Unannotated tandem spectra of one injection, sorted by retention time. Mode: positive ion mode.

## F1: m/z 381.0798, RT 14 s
  104.108	6
  112.896	8
  114.894	6
  219.027	6
  236.993	11
  296.066	14
  381.081	100

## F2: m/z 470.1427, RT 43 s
  138.067	6
  181.072	100
  182.075	7
  237.028	9
  255.039	20
  273.052	31
  399.085	7
  417.095	43
  418.097	10
  435.104	7

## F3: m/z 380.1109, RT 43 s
  138.064	5
  181.071	59
  182.073	7
  203.054	100
  221.064	18
  237.028	11
  255.039	24
  256.045	4
  273.051	27
  274.050	5

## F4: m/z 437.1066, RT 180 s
  124.086	20
  156.010	22
  204.043	24
  279.091	44
  280.095	10
  317.036	9
  335.048	35
  353.060	19
  371.069	100
  372.069	12

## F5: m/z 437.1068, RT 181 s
  108.044	20
  124.086	33
  156.013	42
  204.042	38
  279.093	67
  280.093	15
  335.051	34
  353.059	50
  371.071	100
  372.073	17

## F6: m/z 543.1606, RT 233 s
  97.028	3
  146.060	100
  147.064	11
  174.055	32
  192.065	12
  193.067	4
  246.076	3
  300.085	5

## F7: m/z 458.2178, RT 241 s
  291.107	7
  293.116	6
  309.115	8
  366.107	7
  369.132	22
  370.136	8
  381.133	100
  382.135	23
  383.138	9
  399.143	24

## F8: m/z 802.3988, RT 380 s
  152.072	4
  220.036	21
  250.044	4
  263.231	4
  268.059	5
  337.274	100
  338.277	26
  556.307	13
  604.323	3
  766.383	4

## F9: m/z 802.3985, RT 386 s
  140.070	9
  152.071	24
  294.074	8
  337.274	93
  338.277	24
  538.292	18
  556.302	100
  557.308	30
  586.313	19
  604.322	11

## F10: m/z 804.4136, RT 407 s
  140.072	11
  184.075	15
  339.289	100
  340.292	22
  483.247	12
  540.306	20
  542.322	17
  558.319	85
  559.324	32
  588.329	19

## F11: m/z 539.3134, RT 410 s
  104.107	31
  146.983	21
  184.074	5
  337.275	14
  483.248	100
  484.252	14
  537.304	48

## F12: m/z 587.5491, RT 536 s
  584.384	6
  587.551	100

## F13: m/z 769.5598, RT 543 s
  146.980	12
  184.073	100
  341.305	11
  575.506	8
  597.490	15
  627.535	48
  628.537	19
  721.477	10
  722.477	7
  758.569	9

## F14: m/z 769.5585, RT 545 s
  146.981	20
  184.073	100
  341.305	11
  575.502	12
  597.483	10
  627.534	45
  628.538	16
  721.474	12
  758.571	8
  759.570	8

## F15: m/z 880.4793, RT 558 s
  184.073	6
  303.983	6
  305.980	100
  306.979	15
  307.981	5
  575.501	4
  780.549	4
  877.736	6
  878.736	4
  880.479	46

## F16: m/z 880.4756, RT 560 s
  104.107	5
  184.072	8
  303.985	6
  305.980	100
  306.982	19
  307.980	5
  780.553	5
  877.731	7
  878.729	6
  880.478	57

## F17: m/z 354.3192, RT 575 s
  88.111	6
  142.125	7
  156.138	13
  170.153	10
  184.171	9
  198.185	9
  240.231	6
  282.283	5
  283.279	5
  352.358	100

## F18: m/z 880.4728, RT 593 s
  184.076	8
  305.980	100
  306.985	18
  575.502	7
  577.506	6
  599.503	11
  601.520	6
  877.719	14
  878.724	16
  880.477	46

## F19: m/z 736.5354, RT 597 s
  184.073	16
  306.278	4
  308.292	3
  575.512	2
  601.524	3
  733.543	2
  734.560	2
  736.534	100

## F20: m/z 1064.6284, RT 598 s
  152.068	10
  220.034	14
  466.128	8
  599.500	100
  600.506	40
  601.513	9
  780.561	5
  818.533	24
  819.534	12
  1064.618	8

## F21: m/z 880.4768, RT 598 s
  268.007	5
  303.988	5
  305.980	100
  306.982	18
  575.505	7
  577.523	6
  599.503	15
  877.729	19
  878.729	14
  880.476	43

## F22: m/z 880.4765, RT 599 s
  303.986	7
  305.980	100
  306.982	20
  307.981	7
  577.516	5
  599.503	18
  603.533	5
  877.726	27
  878.739	14
  880.480	50

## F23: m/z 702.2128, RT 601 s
  223.064	47
  225.043	19
  285.010	32
  299.061	70
  300.063	20
  355.070	100
  356.071	27
  359.028	40
  360.031	19
  371.102	24

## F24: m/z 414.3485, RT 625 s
  150.066	15
  151.075	100
  152.082	9
  165.086	5
  177.093	7
  191.107	15
  192.112	6
  414.345	14

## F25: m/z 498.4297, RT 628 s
  232.131	14
  498.430	100

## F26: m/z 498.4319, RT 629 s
  144.080	3
  232.132	11
  233.138	4
  498.429	100

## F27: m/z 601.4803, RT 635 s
  319.225	10
  601.481	100

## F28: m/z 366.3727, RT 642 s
  366.374	100

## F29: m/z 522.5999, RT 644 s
  190.901	5
  192.797	4
  299.222	5
  383.318	5
  522.597	100

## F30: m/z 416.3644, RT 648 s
  122.072	4
  123.080	4
  150.066	17
  151.075	100
  152.081	14
  164.083	3
  177.092	7
  191.107	20
  205.123	3
  416.365	26

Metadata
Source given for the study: food metagenome
Instrument: maXis
Extract: ethanol-water (19:1)
Method: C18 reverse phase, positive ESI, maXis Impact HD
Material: torrone milk chocolate hazelnuts
Food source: complex
Project: GFOP - Food - Italy - Italy plate2
